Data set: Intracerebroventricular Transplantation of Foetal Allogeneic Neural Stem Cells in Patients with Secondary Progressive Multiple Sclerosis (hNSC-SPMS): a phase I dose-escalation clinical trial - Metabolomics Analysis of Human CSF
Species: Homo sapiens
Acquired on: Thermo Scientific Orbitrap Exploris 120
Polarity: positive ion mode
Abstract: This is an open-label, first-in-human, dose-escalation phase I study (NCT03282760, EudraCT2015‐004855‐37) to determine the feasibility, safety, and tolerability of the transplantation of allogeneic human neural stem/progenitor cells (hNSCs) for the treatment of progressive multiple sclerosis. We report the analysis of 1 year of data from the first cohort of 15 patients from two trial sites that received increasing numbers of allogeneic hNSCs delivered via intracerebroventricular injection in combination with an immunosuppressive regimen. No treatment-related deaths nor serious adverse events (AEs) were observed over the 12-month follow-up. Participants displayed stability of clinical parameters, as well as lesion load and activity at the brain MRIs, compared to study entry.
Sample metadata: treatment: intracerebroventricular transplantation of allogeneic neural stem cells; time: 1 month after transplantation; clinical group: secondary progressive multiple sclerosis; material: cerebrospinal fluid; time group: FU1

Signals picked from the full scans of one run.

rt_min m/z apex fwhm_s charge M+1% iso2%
3.51 113.071 7.4e5 1 - - -
3.56 785.147 1.0e6 2 1 63 48
3.58 767.136 1.1e6 3 1 63 46
3.60 158.964 1.3e6 21 - - -
3.60 498.901 9.7e5 11 1 9 3
3.60 721.185 2.5e6 4 1 63 41
3.60 430.914 1.8e6 12 - - -
3.60 362.926 1.6e6 12 1 6 -
3.60 294.939 7.7e5 21 - - -
3.61 716.230 9.3e5 4 1 62 40
3.61 723.165 1.6e6 2 1 61 42
3.65 90.977 2.6e6 18 - - -
3.65 146.980 1.1e6 19 - - -
3.65 709.149 1.8e6 2 1 63 40
3.68 929.226 3.9e6 9 1 86 71
3.68 924.271 1.5e6 4 1 88 73
3.70 780.194 7.7e5 2 - - -
3.70 785.148 4.1e6 2 1 67 52
3.71 113.071 1.1e6 1 - - -
3.72 568.192 5.0e6 2 1 40 21
3.73 781.188 2.0e8 4 1 73 60
3.73 573.147 1.3e7 2 1 43 25
3.73 741.196 1.1e7 3 1 63 48
3.73 519.139 3.6e6 2 1 40 26
3.73 371.101 3.3e6 3 1 18 3
3.73 297.083 1.0e6 3 - - -
3.73 355.070 8.7e5 4 1 28 17
3.73 776.233 6.1e7 4 1 70 55
3.73 804.171 2.7e6 5 1 77 34
3.74 802.248 1.1e6 5 1 81 35
3.74 81.045 5.4e6 2 - - -
3.74 803.170 4.0e6 5 - - -
3.74 113.071 2.4e6 1 - - -
3.74 124.087 1.7e6 1 - - -
3.75 709.149 5.1e6 2 1 62 47
3.75 704.193 9.1e5 2 1 52 39
3.76 85.076 3.6e6 1 - - -
3.76 785.149 2.5e6 2 1 62 50
3.76 83.060 2.3e6 1 - - -
3.77 804.266 1.8e6 5 1 72 59
